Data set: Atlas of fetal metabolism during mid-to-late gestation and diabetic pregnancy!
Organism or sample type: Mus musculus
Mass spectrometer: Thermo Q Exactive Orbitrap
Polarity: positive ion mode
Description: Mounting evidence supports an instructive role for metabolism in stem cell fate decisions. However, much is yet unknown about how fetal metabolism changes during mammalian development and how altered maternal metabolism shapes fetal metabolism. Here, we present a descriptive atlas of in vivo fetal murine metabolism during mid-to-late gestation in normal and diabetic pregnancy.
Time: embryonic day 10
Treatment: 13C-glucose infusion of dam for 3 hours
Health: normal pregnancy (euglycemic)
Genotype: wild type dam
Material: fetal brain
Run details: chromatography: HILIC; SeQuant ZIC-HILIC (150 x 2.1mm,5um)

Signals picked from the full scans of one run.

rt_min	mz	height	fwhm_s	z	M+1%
4.21	139.098	1.5e4	16	-	-
4.21	154.158	1.5e4	16	-	-
4.26	298.166	1.5e5	23	1	14
4.26	281.140	1.2e5	23	1	12
4.26	101.060	8.4e4	30	-	-
4.26	252.124	8.0e4	23	1	27
4.26	384.203	3.8e4	23	-	-
4.26	297.170	3.6e4	23	-	-
4.26	255.134	2.8e4	20	-	-
4.26	402.140	2.1e4	23	-	-
4.26	182.138	1.3e4	13	-	-
4.26	257.168	1.2e4	23	-	-
4.32	254.140	4.6e4	23	-	-
4.32	129.102	4.6e4	20	-	-
4.32	299.162	2.9e4	13	-	-
4.32	83.050	2.7e4	23	-	-
4.32	367.102	2.4e4	33	-	-
4.32	366.099	2.0e4	33	-	-
4.32	302.125	1.6e4	20	-	-
4.32	383.204	1.1e4	29	-	-
4.37	132.084	1.2e5	17	-	-
4.37	164.037	6.3e4	36	-	-
4.37	573.173	6.0e4	40	1	35
4.37	158.081	5.1e4	161	-	-
4.37	384.067	2.7e4	40	-	-
4.37	372.242	2.5e4	85	-	-
4.37	154.086	2.3e4	26	-	-
4.37	239.102	2.1e4	23	-	-
4.37	169.061	1.5e4	16	-	-
4.37	104.060	1.5e4	56	-	-
4.37	330.059	1.4e4	33	-	-
4.37	440.062	1.3e4	29	-	-
4.43	212.011	6.8e4	23	-	-
4.43	204.154	6.5e4	33	-	-
4.43	412.234	5.2e4	20	-	-
4.43	231.108	4.8e4	27	-	-
4.43	212.112	4.5e4	23	-	-
4.43	372.148	4.5e4	16	-	-
4.43	365.095	4.2e4	40	-	-
4.43	186.221	2.3e4	78	-	-
4.43	601.333	1.8e4	33	-	-
4.43	110.035	1.8e4	23	-	-
4.43	492.233	1.7e4	13	-	-
4.43	103.051	1.6e4	29	-	-
4.43	150.120	1.1e4	33	-	-
4.48	132.061	1.6e5	20	-	-
4.48	200.176	1.5e5	16	1	11
4.48	262.164	1.0e5	40	1	12
4.48	204.157	8.1e4	13	-	-
4.48	212.064	8.0e4	62	-	-
4.48	268.140	4.6e4	29	-	-
4.48	174.076	3.9e4	82	-	-
4.48	132.113	3.7e4	33	-	-
4.48	221.092	3.6e4	23	-	-
4.48	176.066	3.6e4	26	-	-
4.48	120.102	3.1e4	13	-	-
4.48	350.144	3.0e4	33	-	-
4.48	193.133	2.8e4	200	-	-
4.48	413.373	2.8e4	36	-	-
4.48	168.040	2.6e4	29	-	-
4.48	136.076	1.9e4	29	-	-
4.48	267.133	1.7e4	36	-	-
4.48	201.123	1.5e4	39	-	-
4.48	618.390	1.3e4	26	-	-
4.48	226.107	1.3e4	23	-	-
4.48	289.117	1.2e4	20	-	-
4.48	131.107	1.0e4	23	-	-
4.54	168.077	1.5e5	32	1	8
4.54	217.068	1.4e5	32	-	-
4.54	193.095	1.2e5	78	1	10
4.54	132.143	1.0e5	20	-	-
4.54	76.076	5.5e4	29	-	-
4.54	192.065	5.4e4	26	-	-
4.54	132.095	3.8e4	30	-	-
4.54	85.028	3.4e4	20	-	-
4.54	420.179	2.5e4	16	-	-
4.54	256.096	1.6e4	26	-	-
4.54	225.123	1.1e4	26	-	-
4.59	370.233	1.1e5	39	1	20
4.59	204.044	9.3e4	36	-	-
4.59	134.106	7.3e4	42	-	-
4.59	231.074	6.8e4	26	-	-
4.59	342.311	5.9e4	26	1	26
4.59	204.136	3.2e4	35	-	-
4.59	204.108	2.9e4	26	-	-
4.59	373.163	2.7e4	23	-	-
4.59	240.108	2.1e4	42	-	-
4.59	132.090	2.0e4	26	-	-
4.59	162.021	1.8e4	20	-	-
4.59	216.066	1.7e4	43	-	-
4.59	204.098	1.7e4	16	-	-
4.59	159.028	1.4e4	23	-	-
4.65	126.078	1.6e5	23	1	11
4.65	132.062	1.6e5	39	-	-
4.65	219.097	1.2e5	35	1	25
4.65	184.058	5.1e4	23	-	-
4.65	102.067	4.4e4	32	-	-
4.65	145.049	4.2e4	36	-	-
4.65	198.087	3.3e4	32	-	-
4.65	122.069	2.8e4	16	-	-
